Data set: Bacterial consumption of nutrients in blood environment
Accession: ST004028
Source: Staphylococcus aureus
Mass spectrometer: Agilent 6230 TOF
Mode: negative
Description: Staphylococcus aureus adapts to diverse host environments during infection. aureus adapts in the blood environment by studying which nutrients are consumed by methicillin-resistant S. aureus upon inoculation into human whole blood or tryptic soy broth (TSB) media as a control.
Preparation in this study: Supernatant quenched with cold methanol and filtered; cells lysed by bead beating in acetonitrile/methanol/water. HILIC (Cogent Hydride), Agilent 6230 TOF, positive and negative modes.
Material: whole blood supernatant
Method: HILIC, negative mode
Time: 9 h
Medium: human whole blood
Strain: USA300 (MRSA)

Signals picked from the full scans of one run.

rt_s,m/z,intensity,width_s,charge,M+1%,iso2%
674,302.098,1.3e4,7,-,-,-
674,265.942,9.4e3,97,-,-,-
674,284.007,7.3e3,8,-,-,-
674,296.968,6.5e3,10,-,-,-
675,250.963,8.7e3,17,-,-,-
675,248.038,6.2e3,11,-,-,-
676,392.881,6.0e3,108,-,-,-
677,136.862,1.5e4,50,-,-,-
677,198.952,9.3e3,14,-,-,-
677,662.827,8.6e3,75,-,-,-
677,730.814,7.5e3,30,-,-,-
677,740.833,6.0e3,32,-,-,-
678,181.976,2.8e4,87,-,-,-
678,610.817,1.1e4,86,-,-,-
678,219.951,5.9e3,12,-,-,-
679,748.313,9.4e3,7,1,47,-
679,612.817,7.3e3,32,-,-,-
679,840.770,5.9e3,6,-,-,-
680,594.842,1.0e4,71,-,-,-
680,180.843,8.2e3,20,-,-,-
680,217.013,7.0e3,5,-,-,-
681,213.942,2.3e4,38,-,-,-
681,526.855,1.1e4,81,-,-,-
681,746.789,8.5e3,87,-,-,-
681,442.894,8.3e3,59,-,-,-
681,578.868,6.3e3,61,-,-,-
682,1021.648,1.2e4,14,-,-,-
682,588.890,8.4e3,37,-,-,-
682,164.954,6.9e3,30,-,-,-
682,732.319,6.4e3,6,-,-,-
682,460.867,6.0e3,73,-,-,-
682,379.154,5.8e3,31,-,-,-
683,256.901,6.0e3,66,-,-,-
684,728.332,2.3e4,7,1,42,-
684,682.327,8.3e3,8,-,-,-
685,397.082,1.0e4,6,-,-,-
688,331.112,2.0e4,5,-,-,-
688,306.011,1.8e4,7,-,-,-
688,358.024,1.4e4,7,-,-,-
688,238.025,1.2e4,7,-,-,-
688,373.999,1.0e4,6,-,-,-
688,509.972,8.7e3,7,-,-,-
688,252.041,8.5e3,4,-,-,-
688,441.986,7.7e3,8,-,-,-
688,493.999,6.6e3,7,-,-,-
688,577.960,6.5e3,7,-,-,-
688,561.986,5.8e3,7,-,-,-
689,274.175,1.1e4,7,-,-,-
689,426.013,1.0e4,8,-,-,-
689,775.325,1.0e4,9,1,47,42
689,269.055,9.4e3,5,-,-,-
689,792.855,6.3e3,13,-,-,-
690,283.008,1.2e4,49,-,-,-
691,748.316,8.4e3,6,-,-,-
691,291.164,7.5e3,9,-,-,-
691,264.147,7.1e3,9,-,-,-
691,216.021,6.4e3,11,-,-,-
691,162.946,5.9e3,5,-,-,-
692,198.956,9.5e3,14,-,-,-
692,588.893,7.6e3,13,-,-,-
693,452.921,1.7e4,59,-,-,-
693,280.920,7.0e3,15,-,-,-
694,218.954,2.9e4,4,-,-,-
694,238.931,1.9e4,68,-,-,-
694,90.137,1.4e4,9,-,-,-
694,57.976,9.3e3,57,-,-,-
694,288.950,6.3e3,13,-,-,-
695,104.953,2.4e4,114,-,-,-
695,220.954,1.5e4,15,-,-,-
695,180.845,6.8e3,14,-,-,-
695,251.097,6.6e3,6,-,-,-
695,510.879,6.4e3,48,-,-,-
696,199.068,2.4e4,8,-,-,-
696,728.332,1.5e4,7,1,43,-
696,248.040,9.5e3,88,-,-,-
696,131.082,6.7e3,7,-,-,-
696,682.330,6.4e3,8,-,-,-
697,458.868,1.1e4,95,-,-,-
697,374.906,9.2e3,68,-,-,-
697,308.918,6.8e3,73,-,-,-
697,340.067,6.4e3,42,-,-,-
698,177.070,6.6e3,7,-,-,-
698,193.085,6.2e3,70,-,-,-
699,192.937,6.0e3,9,-,-,-
700,286.026,2.5e4,38,-,-,-
700,266.939,1.3e4,17,-,-,-
700,1021.662,1.1e4,5,-,-,-
700,296.043,6.0e3,6,-,-,-
701,331.111,2.2e4,6,-,-,-
701,212.016,1.5e4,8,-,-,-
701,190.039,1.1e4,10,-,-,-
701,301.070,1.0e4,18,-,-,-
701,214.011,8.6e3,18,-,-,-
701,192.037,8.0e3,7,-,-,-
702,224.997,9.7e3,11,-,-,-
702,187.973,7.0e3,32,-,-,-
703,283.009,2.4e4,12,-,-,-
703,421.143,1.6e4,9,-,-,-
703,443.131,9.5e3,9,-,-,-
704,112.040,2.9e4,30,-,-,-
